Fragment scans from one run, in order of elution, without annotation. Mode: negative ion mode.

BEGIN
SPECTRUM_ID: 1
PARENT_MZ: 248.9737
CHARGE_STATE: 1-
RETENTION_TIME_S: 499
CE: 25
Product m/z         int
   112.9851          65
   172.0373           7
   181.1514           7
   248.9740         999
END

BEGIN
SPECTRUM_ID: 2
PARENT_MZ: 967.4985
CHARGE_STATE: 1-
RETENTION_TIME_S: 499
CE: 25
Product m/z         int
   180.9221         165
   236.9504         255
   301.9810         126
   324.9630         131
   371.0102         190
   399.0023         421
   417.0141         999
   657.2402         151
   776.2646         123
   883.5440         428
END

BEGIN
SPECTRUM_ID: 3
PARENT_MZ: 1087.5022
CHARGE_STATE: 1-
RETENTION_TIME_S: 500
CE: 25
Product m/z         int
   138.0179         168
   216.0726         243
   241.0139         246
   281.2501         167
   303.2354         145
   330.9824         370
   398.9720         287
   432.7471         146
   883.5383         999
END

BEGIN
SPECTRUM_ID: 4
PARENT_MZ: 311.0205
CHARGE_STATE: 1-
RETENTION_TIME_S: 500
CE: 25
Product m/z         int
    92.9163          90
   103.9359         102
   146.9605         104
   174.9561         945
   217.9255         117
   223.0408         999
   241.0512         677
   267.0303         891
END

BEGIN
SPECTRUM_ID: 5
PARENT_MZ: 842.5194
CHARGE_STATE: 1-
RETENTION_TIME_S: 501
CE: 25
Product m/z         int
   112.9849         999
END

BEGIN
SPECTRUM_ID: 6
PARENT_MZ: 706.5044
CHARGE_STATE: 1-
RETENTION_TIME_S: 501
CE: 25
Product m/z         int
   218.9605         315
   227.2018         999
   255.2329         454
   374.9571         294
   517.6619         361
   706.5028         691
END

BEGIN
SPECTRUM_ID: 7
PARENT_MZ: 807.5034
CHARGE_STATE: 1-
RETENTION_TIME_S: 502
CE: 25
Product m/z         int
   136.8744         206
   152.9957         350
   241.0119         237
   253.2199         299
   255.2340         927
   256.2383         203
   327.2339         235
   391.2256         404
   747.5339         186
   807.5107         999
END

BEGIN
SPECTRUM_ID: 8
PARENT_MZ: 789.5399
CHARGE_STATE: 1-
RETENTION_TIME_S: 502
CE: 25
Product m/z         int
   112.9849         999
   204.0824          77
   402.3589          85
   661.5344         111
   671.9882          90
END

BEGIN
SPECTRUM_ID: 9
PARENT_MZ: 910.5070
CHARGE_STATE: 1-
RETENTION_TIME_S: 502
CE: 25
Product m/z         int
    78.9582          75
   112.9849         999
   152.9954         113
   180.9731          86
   241.0122         307
   281.2494         298
   282.2512         156
   329.2507         177
   330.2544         174
   417.2428          94
END

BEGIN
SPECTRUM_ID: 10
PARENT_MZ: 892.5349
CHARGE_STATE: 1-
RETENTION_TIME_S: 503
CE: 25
Product m/z         int
   112.9849         999
   141.0613          82
   511.2235          68
   669.5180          68
END

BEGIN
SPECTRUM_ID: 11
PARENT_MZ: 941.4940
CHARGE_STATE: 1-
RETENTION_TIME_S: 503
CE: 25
Product m/z         int
   202.9193         146
   232.8194         131
   241.0120         278
   281.2495         348
   303.2332         302
   417.2440         142
   883.5362         999
   932.9618         118
END

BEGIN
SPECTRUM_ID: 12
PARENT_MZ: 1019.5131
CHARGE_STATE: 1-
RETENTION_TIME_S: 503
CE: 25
Product m/z         int
   143.0412          54
   152.9955          85
   241.0127         218
   259.0239          53
   281.2495         219
   303.2344         176
   417.2443          99
   433.0522          59
   579.2979          80
   883.5378         999
END

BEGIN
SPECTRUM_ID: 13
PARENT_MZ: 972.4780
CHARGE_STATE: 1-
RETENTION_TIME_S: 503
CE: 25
Product m/z         int
   112.9850          44
   146.9612         112
   174.9560         999
   197.1702          52
   242.9449          43
   534.5232          42
   740.9371          46
END

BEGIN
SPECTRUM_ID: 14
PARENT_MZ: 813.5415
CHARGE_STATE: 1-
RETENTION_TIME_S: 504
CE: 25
Product m/z         int
   112.9850         999
   114.0908         125
   148.8582         128
   159.0842         333
   277.2202         175
   293.0753         140
   301.3588         135
   342.3947         147
   345.4195         138
   666.7234         133
END

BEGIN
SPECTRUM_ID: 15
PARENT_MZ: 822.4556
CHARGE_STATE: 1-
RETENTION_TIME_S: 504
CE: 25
Product m/z         int
   152.9956         400
   241.0121         192
   255.2342         301
   281.2498         999
   282.2538         748
   329.2525         278
   330.2540         226
   391.2287         199
   559.8154         144
   754.4706         752
END

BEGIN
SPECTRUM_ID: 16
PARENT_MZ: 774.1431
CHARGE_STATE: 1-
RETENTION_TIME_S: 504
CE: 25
Product m/z         int
   227.2022         131
   253.2181         999
   279.2338         240
   478.2973          41
   714.5112         342
END

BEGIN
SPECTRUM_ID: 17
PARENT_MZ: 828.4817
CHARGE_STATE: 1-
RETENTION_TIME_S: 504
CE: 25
Product m/z         int
   112.9855         124
   151.1479          93
   253.2179         691
   283.2450         429
   327.2347         999
   450.2621         148
   608.2190         126
   760.4954         777
   828.4911         128
END

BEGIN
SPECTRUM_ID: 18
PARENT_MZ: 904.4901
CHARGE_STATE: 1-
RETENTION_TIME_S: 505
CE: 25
Product m/z         int
   146.9611         291
   174.9560         999
   301.8987          77
   777.6516          43
END

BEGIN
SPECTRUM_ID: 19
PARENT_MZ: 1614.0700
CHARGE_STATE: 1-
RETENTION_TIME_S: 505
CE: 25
Product m/z         int
    78.9585         132
   112.9855         196
   164.7788         118
   210.3601         131
   241.0123         307
   281.2493         384
   303.2328         388
   339.4953         129
   883.5363         999
   884.5427         955
END

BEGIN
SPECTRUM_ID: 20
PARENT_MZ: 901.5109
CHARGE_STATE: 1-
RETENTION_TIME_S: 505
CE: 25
Product m/z         int
   102.9564         114
   152.9965         119
   218.9561          99
   241.0134         255
   255.2353         122
   391.2303         115
   471.3506          99
   553.2852         107
   630.7858          98
   833.5230         999
END

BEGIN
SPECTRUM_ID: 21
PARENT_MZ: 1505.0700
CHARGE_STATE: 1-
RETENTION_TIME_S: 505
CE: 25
Product m/z         int
   217.9224         111
   227.2018         204
   253.2179         999
   254.2216         288
   279.2343         296
   279.6104         102
   663.6624          95
   714.5136         512
   715.5128         357
  1211.5305         109
END

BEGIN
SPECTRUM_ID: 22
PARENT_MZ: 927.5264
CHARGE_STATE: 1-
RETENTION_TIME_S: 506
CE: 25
Product m/z         int
   112.9851          85
   241.0130         233
   279.2343         156
   281.2494         186
   297.0392          60
   301.9023          97
   417.2428          92
   579.2988         106
   781.2954          67
   859.5369         999
END

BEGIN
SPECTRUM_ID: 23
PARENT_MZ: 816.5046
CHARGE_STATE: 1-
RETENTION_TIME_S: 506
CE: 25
Product m/z         int
   104.0656          74
   112.9849         999
   148.0085         109
   253.2188         102
   295.9863         104
   301.2174         111
   312.0925          92
END

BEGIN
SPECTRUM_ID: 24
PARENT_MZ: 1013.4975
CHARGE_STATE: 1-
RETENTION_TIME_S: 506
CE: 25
Product m/z         int
    82.0615         178
   324.7533         198
   399.0031         357
   417.0136         999
   560.5307         184
END

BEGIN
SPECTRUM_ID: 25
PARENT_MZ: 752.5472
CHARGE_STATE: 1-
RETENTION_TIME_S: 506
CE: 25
Product m/z         int
    78.8824         154
   227.2033         307
   243.1970         999
   255.2339         249
   267.2328         169
   277.2173         235
   466.3315         171
   628.2426         164
   692.5233         519
   709.4515         159
END

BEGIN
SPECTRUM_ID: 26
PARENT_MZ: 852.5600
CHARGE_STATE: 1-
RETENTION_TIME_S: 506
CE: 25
Product m/z         int
   125.0965         344
   157.1230          90
   168.0429          82
   171.1025         777
   187.0979         101
   199.1341          99
   201.1133         410
   255.2337         999
   345.2455         124
   792.5556         114
END

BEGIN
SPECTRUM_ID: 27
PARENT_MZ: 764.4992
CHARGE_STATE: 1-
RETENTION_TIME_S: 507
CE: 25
Product m/z         int
   168.0434          94
   227.2032          72
   253.1884          57
   253.2181         999
   253.2471          51
   259.2441          80
   279.2333         169
   303.2339         915
   478.2957          74
   714.5112         134
END

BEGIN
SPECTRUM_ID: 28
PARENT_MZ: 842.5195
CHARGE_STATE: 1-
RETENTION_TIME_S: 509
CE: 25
Product m/z         int
   112.9849         999
END

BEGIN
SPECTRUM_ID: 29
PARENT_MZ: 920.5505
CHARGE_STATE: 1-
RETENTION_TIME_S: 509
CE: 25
Product m/z         int
    85.0154          73
   112.9848         999
   208.1483          70
   412.0158          81
   770.4932          73
   833.2262          99
END

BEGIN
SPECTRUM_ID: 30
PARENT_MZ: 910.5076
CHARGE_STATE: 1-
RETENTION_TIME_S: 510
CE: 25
Product m/z         int
    78.9582          56
   112.9849         999
   152.9955          95
   219.2247          56
   241.0115         268
   303.2331          95
   307.2657         113
   308.2693          58
   404.7220          56
   842.4514          83
END

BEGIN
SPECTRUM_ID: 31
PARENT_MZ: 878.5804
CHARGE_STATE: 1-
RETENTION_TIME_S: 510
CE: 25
Product m/z         int
    78.9583         102
   125.0965          90
   171.1024         233
   199.1337          67
   201.1136          76
   267.9680         288
   281.2493         999
   327.2347          98
   548.2308          80
   818.5753          62
END

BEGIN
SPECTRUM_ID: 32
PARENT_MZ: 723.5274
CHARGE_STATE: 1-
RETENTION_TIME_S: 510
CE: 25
Product m/z         int
    78.9584          78
   168.0429         192
   199.1340         108
   200.1360          43
   227.2027          75
   255.2338          82
   256.2368          42
   301.9481          52
   663.4489          46
   673.5318         999
END

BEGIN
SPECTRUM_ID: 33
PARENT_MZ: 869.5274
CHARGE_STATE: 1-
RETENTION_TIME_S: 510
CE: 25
Product m/z         int
   112.9850         999
   180.9733          80
   673.5333          89
END

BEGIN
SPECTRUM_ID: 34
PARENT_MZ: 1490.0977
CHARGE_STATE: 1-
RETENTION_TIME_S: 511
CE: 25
Product m/z         int
    78.9586          52
   112.9849         999
   168.0432          94
   279.2376          53
   297.9996          47
   549.3234          41
   673.5305         795
   674.5385         349
END

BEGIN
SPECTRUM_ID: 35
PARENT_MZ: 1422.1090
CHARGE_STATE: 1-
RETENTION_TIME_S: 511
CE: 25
Product m/z         int
    78.9582          44
   168.0432          78
   673.5314         999
END

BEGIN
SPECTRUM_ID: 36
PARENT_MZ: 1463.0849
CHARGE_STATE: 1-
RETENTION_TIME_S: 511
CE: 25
Product m/z         int
   168.0431          88
   253.2188         115
   673.5323         999
   714.5103          73
END

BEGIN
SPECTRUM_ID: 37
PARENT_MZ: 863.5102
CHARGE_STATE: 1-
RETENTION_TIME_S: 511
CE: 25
Product m/z         int
   146.9608         297
   174.9559         999
   267.2346          63
END

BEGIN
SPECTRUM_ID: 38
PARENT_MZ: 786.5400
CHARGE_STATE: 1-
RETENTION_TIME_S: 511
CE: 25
Product m/z         int
    96.9594         406
   227.2028         261
   251.2034         337
   267.2351         310
   277.2184         365
   279.2339         999
   283.2443         337
   291.2343         608
   327.2333         683
   726.5123         473
END

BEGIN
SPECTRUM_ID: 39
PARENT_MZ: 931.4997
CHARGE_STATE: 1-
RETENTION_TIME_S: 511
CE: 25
Product m/z         int
   146.9609          92
   174.9559         999
   242.9443         103
END

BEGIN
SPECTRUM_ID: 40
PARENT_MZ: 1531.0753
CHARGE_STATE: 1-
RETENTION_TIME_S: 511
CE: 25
Product m/z         int
   112.9849         999
   123.5147          94
   127.2168         112
   146.3465          95
   152.2704          92
   199.3264          99
   253.2181         285
   279.2341         204
   673.5327         421
   715.5175         143
END

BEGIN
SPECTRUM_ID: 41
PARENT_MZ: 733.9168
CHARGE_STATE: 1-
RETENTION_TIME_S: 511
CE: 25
Product m/z         int
    78.9582          90
   168.0429         280
   673.5317         999
   674.5357         276
END

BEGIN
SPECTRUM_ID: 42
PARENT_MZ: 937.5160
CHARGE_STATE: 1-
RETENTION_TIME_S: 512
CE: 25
Product m/z         int
   112.9850         999
   124.1074          41
   161.8682          44
   180.9730         112
   248.9619          83
   779.0510          50
END

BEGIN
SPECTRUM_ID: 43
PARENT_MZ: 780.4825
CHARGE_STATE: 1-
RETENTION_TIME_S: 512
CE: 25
Product m/z         int
   152.9954         389
   255.2332         999
   257.2136         192
   271.2291         200
   281.2473         222
   301.9489         155
   417.2401         142
   674.5308         125
   720.5465         441
   780.4869         619
END

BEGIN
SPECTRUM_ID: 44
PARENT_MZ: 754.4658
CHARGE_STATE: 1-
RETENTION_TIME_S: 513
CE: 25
Product m/z         int
   152.9956         206
   253.2183         999
   255.2336         270
   301.8970         110
   391.2290         197
   516.2355          94
   518.2559         237
   667.4396         102
   686.4849         100
   754.4673         563
END

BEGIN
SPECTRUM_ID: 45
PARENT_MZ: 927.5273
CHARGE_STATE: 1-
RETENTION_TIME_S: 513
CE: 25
Product m/z         int
    78.9578         101
   241.0122         199
   279.2347         217
   281.2492         260
   417.2425         157
   859.5375         999
END

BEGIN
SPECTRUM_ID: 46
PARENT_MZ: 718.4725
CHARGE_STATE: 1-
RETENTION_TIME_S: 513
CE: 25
Product m/z         int
   197.1180         121
   215.1288          75
   229.1458         251
   253.2179         133
   255.2339          70
   281.2496         999
   301.2188         148
   327.2350         108
   718.4639         170
END

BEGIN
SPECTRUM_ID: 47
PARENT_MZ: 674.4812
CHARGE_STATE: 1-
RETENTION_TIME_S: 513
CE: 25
Product m/z         int
    78.9582         384
   122.9848          46
   168.0429         999
   169.0466         119
END

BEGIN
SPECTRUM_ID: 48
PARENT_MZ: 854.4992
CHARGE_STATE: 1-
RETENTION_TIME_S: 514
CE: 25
Product m/z         int
   112.9846         190
   279.2323         775
   283.2445         416
   327.2338         999
   345.2470         142
   719.8979         140
   786.5109         516
END

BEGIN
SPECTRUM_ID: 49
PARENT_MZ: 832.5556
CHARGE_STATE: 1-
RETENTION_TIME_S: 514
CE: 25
Product m/z         int
    78.9582         200
   152.9954         510
   241.0130         201
   255.2336         194
   279.2339         232
   281.2495         999
   327.2340         471
   417.2455         387
   435.2531         184
   745.4832         296
END

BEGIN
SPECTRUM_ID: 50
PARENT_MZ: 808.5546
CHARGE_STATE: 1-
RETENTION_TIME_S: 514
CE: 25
Product m/z         int
    78.9582         253
   152.9957         635
   255.2330         257
   281.2497         999
   303.2342         270
   327.2341         178
   417.2422         514
   435.2525         200
   721.4840         444
   748.5403         161
END

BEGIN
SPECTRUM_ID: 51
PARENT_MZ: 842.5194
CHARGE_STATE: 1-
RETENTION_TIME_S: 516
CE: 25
Product m/z         int
    82.9059          48
   112.9849         999
   121.8334          44
   134.8340          49
END

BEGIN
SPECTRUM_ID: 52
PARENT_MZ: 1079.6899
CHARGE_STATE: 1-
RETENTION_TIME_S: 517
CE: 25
Product m/z         int
    89.0234         166
   101.0237         446
   143.0347         153
   161.0451         326
   179.0556         166
   262.0952         181
   534.4913         215
   696.5436         156
   876.6177         293
  1079.6914         999
END

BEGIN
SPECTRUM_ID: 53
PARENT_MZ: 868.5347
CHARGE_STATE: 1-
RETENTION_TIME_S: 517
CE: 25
Product m/z         int
   104.1378          41
   112.9850         999
   301.9458          93
   576.7313          41
END

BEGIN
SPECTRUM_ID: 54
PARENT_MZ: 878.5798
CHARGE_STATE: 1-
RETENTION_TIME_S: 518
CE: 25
Product m/z         int
    89.0236         137
   101.0236         126
   113.0242         107
   119.0344          98
   125.0967         153
   161.0454         161
   171.1023         367
   179.0565         179
   201.1141         221
   281.2497         999
END

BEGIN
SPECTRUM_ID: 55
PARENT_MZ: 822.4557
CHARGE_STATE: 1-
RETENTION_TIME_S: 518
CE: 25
Product m/z         int
    78.9580         257
   152.9952         673
   241.0125         372
   253.2179         999
   255.2343         365
   281.2504         595
   283.2655         590
   284.2684         342
   417.2420         376
   686.4799         413
END

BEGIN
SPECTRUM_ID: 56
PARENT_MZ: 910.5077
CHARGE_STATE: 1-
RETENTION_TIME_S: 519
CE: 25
Product m/z         int
   112.9850         999
   152.9958         147
   241.0118         614
   255.2343         174
   303.2344         196
   304.2393         150
   307.2648         212
   658.6995         132
   842.4538         234
   846.3766         139
END

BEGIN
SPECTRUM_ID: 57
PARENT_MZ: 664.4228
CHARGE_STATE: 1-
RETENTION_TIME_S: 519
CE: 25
Product m/z         int
   125.0965         197
   201.1134         296
   255.2338         999
   342.8112          42
   582.7219          47
   664.4169         100
END

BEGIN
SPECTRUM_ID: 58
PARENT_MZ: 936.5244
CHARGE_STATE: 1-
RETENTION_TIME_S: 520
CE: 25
Product m/z         int
   112.9850         999
   275.0568          96
   868.4622         103
END

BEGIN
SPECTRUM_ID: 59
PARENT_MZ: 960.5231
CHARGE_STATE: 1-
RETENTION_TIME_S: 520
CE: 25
Product m/z         int
   112.9849         999
   126.9099          52
   147.1874          44
   174.9561          60
   180.9727          91
   721.0532          46
END

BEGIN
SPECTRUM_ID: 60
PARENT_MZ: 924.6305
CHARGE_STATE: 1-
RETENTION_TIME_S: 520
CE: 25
Product m/z         int
    89.0236         338
   101.0236         631
   113.0236         308
   119.0345         195
   143.0343         192
   161.0452         502
   179.0560         604
   301.9461         317
   438.6608         171
   878.6215         999
END

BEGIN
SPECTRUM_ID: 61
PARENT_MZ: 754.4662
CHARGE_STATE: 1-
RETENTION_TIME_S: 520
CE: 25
Product m/z         int
   227.2007          56
   253.2182         999
   255.2332          49
   686.4791         215
   754.4703          65
END

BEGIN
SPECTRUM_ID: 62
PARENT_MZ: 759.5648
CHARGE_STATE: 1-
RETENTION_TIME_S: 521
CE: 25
Product m/z         int
    78.9582         214
   152.9955         357
   168.0428         197
   255.2341         243
   267.2339         177
   281.2496         400
   282.2526         181
   392.2320         136
   672.4717         375
   699.5482         999
END

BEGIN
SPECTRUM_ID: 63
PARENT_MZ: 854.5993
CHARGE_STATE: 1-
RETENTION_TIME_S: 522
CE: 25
Product m/z         int
   171.1020         171
   256.2365         158
   279.2353         139
   283.2451         218
   327.2349         312
   329.2517         359
   345.2448         999
   466.3318         422
   786.5164         173
   794.5711         700
END

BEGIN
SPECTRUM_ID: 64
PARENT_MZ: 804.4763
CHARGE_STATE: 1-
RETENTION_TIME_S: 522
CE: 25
Product m/z         int
   112.9850         250
   253.2180         434
   255.2325          46
   259.2442          69
   281.2503         116
   303.2342         999
   450.2651          79
   736.4926         286
   744.5555          51
END

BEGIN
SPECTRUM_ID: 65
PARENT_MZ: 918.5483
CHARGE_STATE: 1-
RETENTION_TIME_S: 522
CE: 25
Product m/z         int
   107.1217          43
   112.9849         999
   142.1083          46
   216.8086          53
   291.8719          41
   343.7914          42
   755.1629          46
END

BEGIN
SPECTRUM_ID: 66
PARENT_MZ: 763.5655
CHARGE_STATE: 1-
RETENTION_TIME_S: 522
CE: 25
Product m/z         int
   168.0429         331
   227.2020         321
   228.2053         160
   241.2181         377
   242.2215         203
   253.2180         503
   254.2216         314
   267.2339         311
   268.2374         225
   703.5291         999
END

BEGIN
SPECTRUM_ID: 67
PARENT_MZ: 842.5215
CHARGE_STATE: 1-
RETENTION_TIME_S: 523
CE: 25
Product m/z         int
   112.9850         999
   152.9957          54
   235.1277          46
   269.2500          78
   281.2504          65
   289.7608          40
   489.3118          42
   789.6230          45
END

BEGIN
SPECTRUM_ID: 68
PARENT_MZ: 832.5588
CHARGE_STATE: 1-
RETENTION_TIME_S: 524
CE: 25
Product m/z         int
   112.9850         999
   152.9959         247
   255.2361         128
   281.2478         373
   283.2444         194
   327.2349         320
   345.2457         245
   417.2444         224
   436.2867         144
   772.5336         149
END

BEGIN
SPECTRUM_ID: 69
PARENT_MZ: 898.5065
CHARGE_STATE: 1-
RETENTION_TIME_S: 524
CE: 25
Product m/z         int
   112.9849         999
   152.9946          55
   180.9724         108
   241.0122         133
   459.8232          46
   601.3741          64
END

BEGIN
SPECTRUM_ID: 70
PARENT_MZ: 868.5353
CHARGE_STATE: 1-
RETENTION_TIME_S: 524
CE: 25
Product m/z         int
   112.9849         999
END

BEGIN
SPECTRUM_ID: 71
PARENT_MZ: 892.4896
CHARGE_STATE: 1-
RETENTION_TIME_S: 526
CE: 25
Product m/z         int
   112.9851         495
   116.0699          53
   146.9609         302
   174.9560         999
   178.0313          50
   635.3475          59
END

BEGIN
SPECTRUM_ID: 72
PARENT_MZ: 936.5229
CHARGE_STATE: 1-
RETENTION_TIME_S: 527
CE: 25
Product m/z         int
    81.9126          63
   100.0815          72
   112.9850         999
   180.9743          92
   197.0003          73
   241.0118          88
   249.0570          71
   281.2500          96
   495.1970          74
END

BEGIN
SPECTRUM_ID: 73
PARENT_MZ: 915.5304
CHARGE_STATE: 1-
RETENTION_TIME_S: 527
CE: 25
Product m/z         int
   109.0731          95
   112.9850         161
   124.1419         107
   241.0134         177
   267.2323         183
   281.2506         183
   523.1998         147
   847.5377         999
END

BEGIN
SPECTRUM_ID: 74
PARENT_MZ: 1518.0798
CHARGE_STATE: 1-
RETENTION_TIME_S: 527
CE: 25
Product m/z         int
   227.2038         238
   241.2182         236
   253.2167         999
   267.2375         186
   277.2181         367
   279.2332         232
   301.9465         395
   702.5130         663
   740.5297         798
   949.0385         215
END

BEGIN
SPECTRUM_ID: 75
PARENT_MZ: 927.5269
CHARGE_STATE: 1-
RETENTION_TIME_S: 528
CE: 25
Product m/z         int
    84.8714          66
   223.0017          88
   241.0131         188
   255.2338         140
   281.2501         130
   301.9471          75
   303.2321          72
   305.2476         101
   391.2288          67
   859.5350         999
END

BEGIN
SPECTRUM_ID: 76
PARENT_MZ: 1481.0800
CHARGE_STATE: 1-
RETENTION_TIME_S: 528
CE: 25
Product m/z         int
   168.0434         192
   241.2179         173
   253.2186         367
   267.2349         148
   702.5173         267
   703.5383         999
   763.5331         111
  1077.0264         106
  1103.6890         113
  1433.0885         105
END

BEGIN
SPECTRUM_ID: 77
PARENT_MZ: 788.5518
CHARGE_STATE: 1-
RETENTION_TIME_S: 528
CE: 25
Product m/z         int
   168.0427          48
   239.2028          62
   241.2174         228
   253.2184         999
   253.2473          68
   267.2336         884
   279.2339         276
   281.2498          78
   327.2351          86
   728.5250         548
END

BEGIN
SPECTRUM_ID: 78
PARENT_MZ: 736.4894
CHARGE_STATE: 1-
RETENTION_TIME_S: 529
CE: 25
Product m/z         int
   140.0108          43
   227.2020         313
   241.2179         261
   253.2180         499
   255.2332          48
   259.2439          74
   303.2340         999
   450.2638          95
   676.4983         191
   736.4922         148
END

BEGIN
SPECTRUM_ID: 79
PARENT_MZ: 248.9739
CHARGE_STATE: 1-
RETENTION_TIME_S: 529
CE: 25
Product m/z         int
   112.9849         130
   230.1981           7
   243.2738           7
   248.9741         999
END

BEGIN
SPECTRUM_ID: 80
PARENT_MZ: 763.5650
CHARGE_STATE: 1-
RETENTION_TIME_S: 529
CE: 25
Product m/z         int
    78.9583          83
   168.0430         373
   227.2023          58
   241.2179         199
   242.2216         102
   253.2183         396
   254.2219         223
   267.2342          87
   268.2367          55
   703.5372         999
END

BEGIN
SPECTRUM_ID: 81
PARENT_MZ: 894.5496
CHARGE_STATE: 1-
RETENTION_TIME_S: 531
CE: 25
Product m/z         int
   112.9851         999
   174.9566         125
   342.0395          63
   371.2619         104
   515.5432          64
   819.1472          73
   834.5749         149
   849.9327          72
END

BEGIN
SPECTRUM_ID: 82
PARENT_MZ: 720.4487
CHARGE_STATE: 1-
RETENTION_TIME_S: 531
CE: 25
Product m/z         int
   171.1025         999
   217.8961          50
   241.2180          54
   255.2343          91
   281.2496         656
   406.0464          52
   633.4514          70
   660.4199         338
   660.5312          49
   679.5508          53
END

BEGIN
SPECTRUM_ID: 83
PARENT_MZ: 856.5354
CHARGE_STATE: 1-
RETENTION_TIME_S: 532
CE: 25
Product m/z         int
   112.9849         999
END

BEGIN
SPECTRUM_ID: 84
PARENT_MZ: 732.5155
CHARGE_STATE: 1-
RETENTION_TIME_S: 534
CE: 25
Product m/z         int
    78.9580         215
   152.9951         455
   225.1864         879
   227.2021         730
   253.2179         833
   255.2337         999
   391.2257         555
   409.2382         200
   645.4551         420
   672.4993         857
END

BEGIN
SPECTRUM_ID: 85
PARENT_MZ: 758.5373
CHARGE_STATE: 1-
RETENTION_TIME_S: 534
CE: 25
Product m/z         int
   152.9952         649
   251.2017         303
   253.2178         999
   255.2341         581
   279.2338         372
   281.2494         805
   391.2260         311
   417.2416         411
   671.4707         799
   698.5112         337
END

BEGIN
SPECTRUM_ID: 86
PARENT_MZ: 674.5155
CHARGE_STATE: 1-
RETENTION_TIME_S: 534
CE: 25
Product m/z         int
    78.9583          55
   168.0430          78
   199.1713          50
   225.1860         240
   227.2018         352
   241.2177         105
   253.2181         999
   281.2496         946
   410.2685          67
   674.5225         537
END

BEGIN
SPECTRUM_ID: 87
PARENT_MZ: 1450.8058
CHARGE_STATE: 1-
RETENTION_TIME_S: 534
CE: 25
Product m/z         int
   249.7658         607
   266.3190         568
   290.0898         999
   706.5027         561
  1097.4000         686
  1333.8363         614
END

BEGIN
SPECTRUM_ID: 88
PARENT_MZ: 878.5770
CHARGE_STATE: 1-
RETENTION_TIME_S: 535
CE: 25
Product m/z         int
    89.0236         249
   101.0238         216
   125.0967         342
   161.0449         140
   171.1023         999
   179.0564         185
   201.1136         410
   281.2485         884
   301.9477         199
   698.5521         136
END

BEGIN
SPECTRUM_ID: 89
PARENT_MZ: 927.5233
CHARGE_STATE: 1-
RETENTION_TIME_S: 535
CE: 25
Product m/z         int
   239.8125         105
   241.0136         146
   281.2497         211
   749.7322         110
   859.5378         999
   896.8215         113
END

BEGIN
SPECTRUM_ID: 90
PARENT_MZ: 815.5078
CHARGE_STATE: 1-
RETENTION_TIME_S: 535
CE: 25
Product m/z         int
   112.9849         725
   138.0773          98
   255.2331         737
   281.2486         999
   500.9699         105
   747.5207         716
END

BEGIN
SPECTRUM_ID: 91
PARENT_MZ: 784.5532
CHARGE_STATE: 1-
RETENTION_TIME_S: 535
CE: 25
Product m/z         int
    78.9581         399
   152.9955         853
   255.2337         999
   279.2339         336
   281.2495         573
   303.2339         381
   305.2494         303
   391.2271         620
   417.2430         264
   697.4844         861
END

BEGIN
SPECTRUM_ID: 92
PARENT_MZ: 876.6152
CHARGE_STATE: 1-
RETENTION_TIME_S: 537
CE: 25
Product m/z         int
    89.0235         422
   101.0236         479
   113.0237         319
   161.0455         461
   179.0561         587
   271.2286         191
   534.4906         398
   552.4996         196
   696.5472         324
   876.6096         999
END

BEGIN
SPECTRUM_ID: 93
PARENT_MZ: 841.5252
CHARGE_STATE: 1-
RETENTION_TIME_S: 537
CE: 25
Product m/z         int
   281.2495         999
   773.5386         316
END

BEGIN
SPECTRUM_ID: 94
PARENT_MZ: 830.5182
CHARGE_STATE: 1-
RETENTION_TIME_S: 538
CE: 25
Product m/z         int
   112.9850         999
   152.9960          56
   248.0864          56
   279.2346         305
   281.2498          86
   303.2341         619
   319.7956          50
   476.2744          67
   532.9703          50
   762.5135         199
END

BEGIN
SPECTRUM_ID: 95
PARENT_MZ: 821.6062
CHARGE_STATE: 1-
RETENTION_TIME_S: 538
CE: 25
Product m/z         int
   255.2337         999
   327.2352         127
   328.2380          81
   761.5851         474
END

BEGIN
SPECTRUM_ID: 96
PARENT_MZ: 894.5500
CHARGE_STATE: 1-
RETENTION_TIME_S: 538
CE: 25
Product m/z         int
   112.2916          72
   112.9850         999
   116.1852          75
   144.5571          64
   301.9490         142
   837.4245          73
END

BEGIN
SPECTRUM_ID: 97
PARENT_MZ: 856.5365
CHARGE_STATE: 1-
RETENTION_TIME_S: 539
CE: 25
Product m/z         int
   112.9849         999
   217.1040          42
   245.1465          41
   304.2380          45
   329.2495          99
   500.4452          45
   788.5247          47
END

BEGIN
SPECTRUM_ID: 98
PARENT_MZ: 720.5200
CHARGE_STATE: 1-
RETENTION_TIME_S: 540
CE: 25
Product m/z         int
   171.1035         120
   213.1866         108
   227.2023         999
   229.8033          75
   241.2183          82
   255.2332         365
   330.0775          68
   454.1797          65
   660.5030         522
   701.3842          72
END

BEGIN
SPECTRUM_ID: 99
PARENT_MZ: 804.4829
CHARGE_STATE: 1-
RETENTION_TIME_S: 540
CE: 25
Product m/z         int
   112.9849          91
   255.2334         694
   257.2293         180
   267.2350          92
   281.2502         170
   301.2182         999
   329.2511         148
   452.2806         131
   736.4960         400
   744.5560          93
END

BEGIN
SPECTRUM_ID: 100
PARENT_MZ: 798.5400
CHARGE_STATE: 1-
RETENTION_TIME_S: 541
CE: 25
Product m/z         int
    76.0499          87
    98.8793         103
   112.9849         999
   152.9961         126
   217.8960         112
   255.2368         118
   276.1473         108
   281.2513         307
   431.4369         101
   798.5383         182
END

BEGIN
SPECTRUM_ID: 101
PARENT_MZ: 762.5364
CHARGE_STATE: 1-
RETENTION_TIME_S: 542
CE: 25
Product m/z         int
   239.2022          94
   241.2176         124
   253.2181         256
   257.2285         182
   279.2334          74
   281.2496         612
   301.2185         999
   303.2342         176
   478.2957         115
   702.5119         143
END

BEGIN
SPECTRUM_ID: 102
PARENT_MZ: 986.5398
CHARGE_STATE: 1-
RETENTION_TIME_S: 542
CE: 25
Product m/z         int
   112.9850         999
   146.9614          62
   174.9562         199
   280.7722          55
   508.1189          75
   563.8818          64
END

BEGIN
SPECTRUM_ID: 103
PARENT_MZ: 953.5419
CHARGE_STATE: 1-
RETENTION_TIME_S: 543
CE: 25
Product m/z         int
   171.9349         135
   241.0124         255
   256.2448         158
   345.7078         128
   503.2905         134
   574.7376         145
   885.5532         999
END

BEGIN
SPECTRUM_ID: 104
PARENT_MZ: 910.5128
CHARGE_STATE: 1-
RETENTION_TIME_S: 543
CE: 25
Product m/z         int
   152.9955         326
   223.0016         220
   241.0125         999
   283.2686         590
   284.2722         396
   327.2345         392
   328.2377         297
   419.2581         284
   420.2620         198
   582.3143         235
END

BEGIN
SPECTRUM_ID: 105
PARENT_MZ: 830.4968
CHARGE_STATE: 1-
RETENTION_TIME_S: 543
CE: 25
Product m/z         int
   112.9850         209
   140.0117          42
   257.2278         177
   279.2334          59
   281.2496         595
   301.2185         999
   303.2353         101
   478.2968         126
   762.5114         438
END

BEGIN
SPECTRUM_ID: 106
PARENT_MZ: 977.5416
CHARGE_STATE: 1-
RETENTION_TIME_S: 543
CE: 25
Product m/z         int
   152.9948          76
   169.1035          41
   241.0143         227
   283.2681         194
   301.9485          78
   327.2343         166
   419.2598         118
   581.3083          93
   909.5538         999
END

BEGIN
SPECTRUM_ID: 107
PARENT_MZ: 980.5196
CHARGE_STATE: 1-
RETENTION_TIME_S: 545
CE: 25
Product m/z         int
   118.9656          51
   146.9605         354
   174.9560         999
   251.2782          42
   694.4670          44
END

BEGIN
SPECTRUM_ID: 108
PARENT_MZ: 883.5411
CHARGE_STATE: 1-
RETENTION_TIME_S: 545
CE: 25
Product m/z         int
   112.9851         999
   180.9733         102
   223.8278          76
   241.0121          90
   260.1840          80
   547.0435          85
   599.3258         289
   687.5557         112
   883.5394         234
END

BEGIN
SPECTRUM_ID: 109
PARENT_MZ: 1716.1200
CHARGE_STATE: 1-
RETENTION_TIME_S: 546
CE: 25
Product m/z         int
   118.7908         129
   175.4088         131
   213.5871         413
   241.0125         517
   283.2658         332
   327.2326         149
   419.2541         208
   909.5537         978
   910.5517         999
  1399.2521         143
END

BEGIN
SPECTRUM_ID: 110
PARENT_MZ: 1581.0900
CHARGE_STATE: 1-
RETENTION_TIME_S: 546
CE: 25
Product m/z         int
   162.6686         253
   174.9560         926
   251.2029         301
   281.2492         999
   282.2545         392
   301.9657         259
   381.2993         237
   687.5523         471
   688.5478         360
   960.7817         248
END

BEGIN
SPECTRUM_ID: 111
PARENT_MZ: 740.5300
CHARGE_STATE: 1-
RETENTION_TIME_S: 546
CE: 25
Product m/z         int
   168.0430         110
   227.2022         146
   251.2023         652
   253.2175         211
   255.2337         506
   277.2184         999
   279.2337         301
   281.2495         598
   305.2489         280
   740.5297         285
END

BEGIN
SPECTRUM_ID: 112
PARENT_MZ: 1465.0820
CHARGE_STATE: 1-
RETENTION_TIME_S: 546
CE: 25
Product m/z         int
   257.2285         233
   281.2496         636
   301.2186         999
   301.9036         100
   303.2323          98
   478.2953         139
   611.9894          70
   664.7343          76
   687.5519         241
   762.5109         828
END

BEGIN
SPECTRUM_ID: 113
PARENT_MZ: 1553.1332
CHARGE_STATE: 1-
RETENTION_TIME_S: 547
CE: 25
Product m/z         int
   168.0429          88
   327.2344          52
   687.5477         999
   790.5422          77
END

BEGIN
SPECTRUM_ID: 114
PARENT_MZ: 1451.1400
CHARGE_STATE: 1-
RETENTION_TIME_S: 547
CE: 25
Product m/z         int
    78.9582          69
   168.0430         123
   687.5479         999
   688.5514         916
END

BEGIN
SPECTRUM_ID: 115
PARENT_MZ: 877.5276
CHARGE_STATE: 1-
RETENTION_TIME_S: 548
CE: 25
Product m/z         int
   146.9609         167
   168.0432          66
   174.9561         709
   281.2496         999
   282.2531         581
   283.2442         191
   284.2470         138
   327.2344         447
   328.2378         327
   817.5621         525
END

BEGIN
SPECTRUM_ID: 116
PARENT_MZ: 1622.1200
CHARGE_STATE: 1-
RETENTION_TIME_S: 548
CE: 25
Product m/z         int
   112.9849         999
   131.4027          44
   159.0154          62
   357.2719          48
   491.3494          54
   492.6148          50
   687.5519         254
   688.5510         138
   906.3163          58
END

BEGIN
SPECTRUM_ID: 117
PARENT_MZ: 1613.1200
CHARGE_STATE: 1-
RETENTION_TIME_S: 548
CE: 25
Product m/z         int
   150.5838         123
   202.1226         109
   219.5036         110
   241.0117         342
   283.2671         231
   909.5536         787
   910.5565         999
  1147.8579         117
  1157.5707         127
  1341.8831         113
END

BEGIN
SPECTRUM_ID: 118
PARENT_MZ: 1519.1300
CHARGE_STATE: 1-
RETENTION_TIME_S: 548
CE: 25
Product m/z         int
   112.9849         999
   113.9884          45
   687.5479         269
   688.5519         213
END

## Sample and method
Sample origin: Homo sapiens
Instrument: ABI Sciex 6600 TripleTOF
Preparation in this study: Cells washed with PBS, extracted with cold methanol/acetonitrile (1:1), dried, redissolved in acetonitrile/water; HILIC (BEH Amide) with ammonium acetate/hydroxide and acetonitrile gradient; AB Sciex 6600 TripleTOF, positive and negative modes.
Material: Cultured cells
Genotype: circLARP2 knockout
Strain: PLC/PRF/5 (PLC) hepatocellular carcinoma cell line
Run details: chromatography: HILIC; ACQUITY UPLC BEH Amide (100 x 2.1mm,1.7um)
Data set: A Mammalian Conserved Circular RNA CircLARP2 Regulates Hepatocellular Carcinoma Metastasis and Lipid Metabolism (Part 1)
